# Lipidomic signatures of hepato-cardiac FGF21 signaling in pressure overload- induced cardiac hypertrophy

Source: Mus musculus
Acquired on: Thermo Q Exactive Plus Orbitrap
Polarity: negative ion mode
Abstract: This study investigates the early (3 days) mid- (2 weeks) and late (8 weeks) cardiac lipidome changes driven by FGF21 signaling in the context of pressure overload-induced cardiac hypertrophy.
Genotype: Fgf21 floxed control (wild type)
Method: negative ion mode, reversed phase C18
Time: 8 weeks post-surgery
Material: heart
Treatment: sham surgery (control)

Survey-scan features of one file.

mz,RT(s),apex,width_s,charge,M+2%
830.573,380,3.1e5,11,-,-
910.439,380,2.4e5,9,-,-
944.396,380,1.6e5,9,-,-
941.541,380,1.2e5,5,-,-
816.533,380,1.5e5,11,-,-
895.545,380,1.4e5,11,-,-
843.552,382,1.7e5,9,-,-
763.198,382,1.5e5,5,-,-
761.815,382,1.4e5,6,-,-
860.440,382,3.9e5,9,1,-
848.546,382,3.8e5,6,1,-
806.535,382,2.6e5,10,-,-
921.460,382,2.5e5,4,-,-
325.180,382,1.7e5,18,-,-
465.018,382,8.8e4,6,-,-
255.233,383,2.4e5,8,-,-
830.496,383,2.0e5,13,-,-
235.003,383,6.5e4,20,-,-
170.986,385,1.3e5,7,-,-
226.994,385,8.4e4,6,-,-
178.858,386,2.5e5,5,-,-
869.566,386,1.4e5,5,-,-
807.537,386,1.1e5,10,-,-
230.988,386,8.7e4,15,-,-
317.007,386,8.2e4,30,-,-
659.035,386,6.9e4,8,-,-
166.086,386,6.9e4,7,-,-
281.025,386,6.7e4,10,-,-
215.013,386,6.5e4,7,-,-
758.513,387,3.1e5,10,1,-
176.858,387,1.5e5,7,-,-
221.129,387,9.4e4,9,-,-
842.548,387,8.3e4,6,-,-
399.010,387,7.7e4,7,-,-
511.040,387,7.6e4,11,-,-
819.538,388,3.6e5,11,1,-
792.555,388,2.4e5,11,1,-
920.566,388,2.2e5,10,1,-
209.849,388,1.6e5,15,-,-
349.013,388,1.3e5,8,-,-
709.647,388,1.3e5,13,-,-
821.427,388,1.3e5,5,-,-
820.423,388,1.2e5,5,-,-
839.619,388,1.2e5,11,-,-
1001.506,388,1.1e5,5,-,-
214.851,388,9.5e4,11,-,-
212.997,388,9.1e4,5,-,-
150.888,388,8.7e4,8,-,-
180.855,388,8.4e4,12,-,-
268.985,388,7.3e4,29,-,-
265.010,388,7.0e4,6,-,-
609.038,388,6.4e4,7,-,-
179.859,389,1.6e5,9,-,-
246.823,389,1.4e5,7,-,-
243.824,389,1.1e5,6,-,-
495.029,389,8.3e4,7,-,-
247.000,389,7.0e4,5,-,-
212.848,390,2.4e5,12,-,-
336.856,390,8.4e4,7,-,-
242.905,390,6.4e4,6,-,-
445.032,390,6.2e4,6,-,-
937.454,390,4.0e5,11,1,20
200.858,390,3.8e5,7,-,-
580.495,390,2.2e5,7,1,-
936.455,390,2.1e5,11,-,-
182.860,390,2.0e5,14,-,-
210.848,390,1.7e5,7,-,-
182.855,390,1.7e5,9,-,-
176.858,390,1.6e5,4,-,-
206.850,390,1.5e5,10,-,-
201.858,390,9.8e4,8,-,-
427.041,390,8.1e4,14,-,-
152.995,390,7.8e4,9,-,-
171.019,390,6.2e4,5,-,-
177.859,391,2.4e5,7,-,-
179.856,391,1.3e5,9,-,-
211.849,391,1.0e5,8,-,-
229.009,391,9.9e4,16,-,-
200.997,391,9.9e4,18,-,-
463.023,391,7.4e4,7,-,-
333.856,391,7.1e4,6,-,-
353.201,391,7.0e4,12,-,-
224.995,391,6.5e4,7,-,-
601.052,391,6.2e4,9,-,-
886.455,392,3.0e5,6,1,-
746.615,392,2.8e5,18,-,-
856.511,392,1.4e5,8,1,-
233.154,392,1.2e5,17,-,-
615.046,392,8.1e4,6,-,-
391.226,392,7.1e4,7,-,-
421.013,392,6.8e4,8,-,-
906.551,393,1.5e5,9,-,-
927.402,393,1.4e5,6,-,-
577.032,393,1.0e5,14,-,-
789.250,393,8.0e4,6,-,-
170.990,393,7.3e4,11,-,-
327.233,393,6.3e4,7,-,-
657.020,393,6.1e4,6,-,-
923.399,393,2.8e5,7,1,-
922.400,393,2.7e5,6,-,-
926.403,393,1.4e5,6,-,-
744.564,393,1.3e5,7,-,-
845.449,393,1.1e5,5,-,-
281.248,393,1.0e5,6,-,-
479.034,393,7.5e4,39,-,-
299.016,393,7.1e4,24,-,-
389.006,393,6.3e4,16,-,-
331.022,393,6.1e4,8,-,-
919.401,394,1.9e5,6,-,-
906.450,394,1.4e5,8,-,-
527.035,395,1.1e5,5,-,-
921.399,395,1.1e5,9,-,-
279.233,395,1.0e5,8,-,-
262.995,395,9.8e4,16,-,-
984.497,395,8.3e4,10,-,-
742.632,395,8.0e4,11,-,-
575.053,395,6.8e4,19,-,-
774.545,396,3.4e5,8,1,-
925.399,396,2.9e5,7,-,-
832.551,396,1.5e5,8,-,-
449.006,396,1.1e5,5,-,-
219.004,396,6.7e4,38,-,-
507.028,396,5.8e4,20,-,-
742.520,396,2.1e5,9,-,-
774.529,396,1.6e5,7,-,-
948.544,396,1.4e5,8,1,-
950.492,396,1.3e5,12,-,-
793.537,396,1.3e5,17,-,-
381.020,396,1.0e5,14,-,-
202.993,396,7.3e4,19,-,-
591.028,396,6.7e4,12,-,-
271.021,396,6.6e4,30,-,-
485.025,396,6.2e4,30,-,-
621.038,396,5.8e4,6,-,-
983.496,397,1.0e5,10,-,-
824.537,397,9.5e4,7,-,-
756.519,397,7.1e4,11,-,-
819.553,398,2.0e5,9,1,-
870.548,398,1.1e5,11,1,-
341.004,398,8.9e4,42,-,-
547.021,398,8.6e4,33,-,-
419.033,398,7.5e4,32,-,-
155.886,399,2.4e5,32,-,-
916.538,399,2.4e5,9,1,-
405.018,399,8.6e4,20,-,-
429.037,399,7.4e4,22,-,-
169.007,399,6.9e4,6,-,-
363.029,399,5.9e4,7,-,-
951.491,400,2.1e5,10,1,-
193.926,400,1.3e5,48,-,-
766.539,400,1.1e5,7,-,-
204.989,400,9.1e4,43,-,-
158.081,401,3.5e5,22,-,-
206.942,401,2.2e5,31,-,-
868.535,401,1.6e5,16,1,-
611.034,401,6.1e4,36,-,-
201.940,401,3.2e5,32,-,-
321.018,401,7.0e4,24,-,-
309.174,401,6.0e4,10,-,-
202.939,402,3.4e5,30,-,-
198.941,402,3.1e5,31,-,-
180.988,402,8.5e4,43,-,-
231.005,402,7.5e4,11,-,-
565.049,402,6.5e4,23,-,-
236.995,402,6.3e4,28,-,-
835.534,403,1.6e5,17,-,-
387.027,403,9.8e4,42,-,-
447.028,403,9.8e4,33,-,-
175.888,403,7.1e4,38,-,-
777.549,403,5.9e4,4,-,-
844.596,404,1.6e5,36,1,-
688.493,404,1.1e5,7,-,-
696.498,404,9.5e4,8,-,-
708.498,404,8.5e4,8,-,-
335.014,404,6.9e4,6,-,-
517.031,404,6.4e4,28,-,-
291.007,404,9.3e4,32,-,-
342.856,404,7.6e4,23,-,-
643.041,404,7.4e4,66,-,-
267.006,404,7.1e4,32,-,-
597.055,404,6.2e4,25,-,-
483.045,404,5.9e4,12,-,-
445.032,405,7.1e4,31,-,-
589.031,405,6.8e4,4,-,-
265.011,405,6.6e4,28,-,-
192.988,406,8.4e4,31,-,-
397.031,406,8.0e4,27,-,-
233.930,406,7.8e4,24,-,-
561.037,406,6.7e4,28,-,-
463.023,406,6.6e4,7,-,-
461.044,406,5.9e4,8,-,-
401.042,406,5.9e4,10,-,-
822.567,407,1.0e5,9,1,-
323.014,407,9.7e4,31,-,-
401.006,407,7.2e4,36,-,-
742.523,407,7.2e4,10,-,-
253.119,407,7.1e4,34,-,-
455.014,407,6.4e4,11,-,-
710.650,407,6.3e4,18,-,-
519.027,407,6.3e4,21,-,-
